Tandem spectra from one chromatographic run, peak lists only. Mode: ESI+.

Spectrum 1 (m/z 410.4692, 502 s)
strong (>30%): 410.4708
medium (5-30%): 124.0994 147.1111 170.9561 170.9925 188.0479 209.1268 214.2416 403.3330 408.2303

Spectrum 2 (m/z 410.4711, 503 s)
strong (>30%): 410.4719
medium (5-30%): 116.0512 149.0903 161.1309 162.0802 175.0274 191.1743 200.1217 233.0823 391.1942

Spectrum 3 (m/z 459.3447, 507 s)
strong (>30%): 459.3433
medium (5-30%): 103.9934 121.0535 123.0726 151.1389 159.1161 164.0665 164.9207 211.1445 240.1152

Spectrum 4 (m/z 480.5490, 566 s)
strong (>30%): 480.5492
medium (5-30%): 103.9982 113.0469 142.9362 184.8797 191.0644 288.0879 337.1030 436.1739 443.2852

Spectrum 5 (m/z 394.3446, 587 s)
strong (>30%): 134.0858 394.3443
medium (5-30%): 59.0320 135.0883 184.8802 215.0939 244.0895 268.0361 323.2575 327.1739

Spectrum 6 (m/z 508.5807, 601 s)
strong (>30%): 80.9334 508.5793
medium (5-30%): 82.9327 163.0618 205.0389 205.1585 228.0742 270.3123 410.3900 506.5845

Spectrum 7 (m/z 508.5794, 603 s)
strong (>30%): 508.5790
medium (5-30%): 80.9352 89.0454 101.0471 156.9392 166.0867 168.0833 182.8881 327.1128 506.5570

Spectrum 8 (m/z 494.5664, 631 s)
strong (>30%): 494.5636
medium (5-30%): 63.9074 82.9348 147.0030 174.9881 263.1220 270.3130 335.3073 361.1471 397.2293

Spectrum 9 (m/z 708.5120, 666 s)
strong (>30%): 495.2672 551.3267 607.3928 608.3922 663.4489 664.4546
medium (5-30%): 496.2711 552.3318 553.3357 609.4025

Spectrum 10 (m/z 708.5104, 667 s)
strong (>30%): 495.2651 551.3282 552.3305 607.3904 608.3944 663.4521
medium (5-30%): 496.2715 609.3967 664.4593 665.4531

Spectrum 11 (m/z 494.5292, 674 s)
strong (>30%): 494.5231
medium (5-30%): 82.9327 102.0767 176.0569 241.1351 242.2405 255.9605 307.1175 329.2152 354.1761

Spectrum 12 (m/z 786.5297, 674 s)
strong (>30%): 124.0758
medium (5-30%): 97.0835 122.0878 123.0827 198.8606 216.1094 256.8216 430.6851 457.7217 579.4156

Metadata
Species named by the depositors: Porites
Mass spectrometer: maXis
Study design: Metabolomics of coral and algal interface samples, with Porites coral listed as the organism. Blanks and pooled QC runs are included.
Method: maXis QTOF
Project: Coral Interface Metabolomics
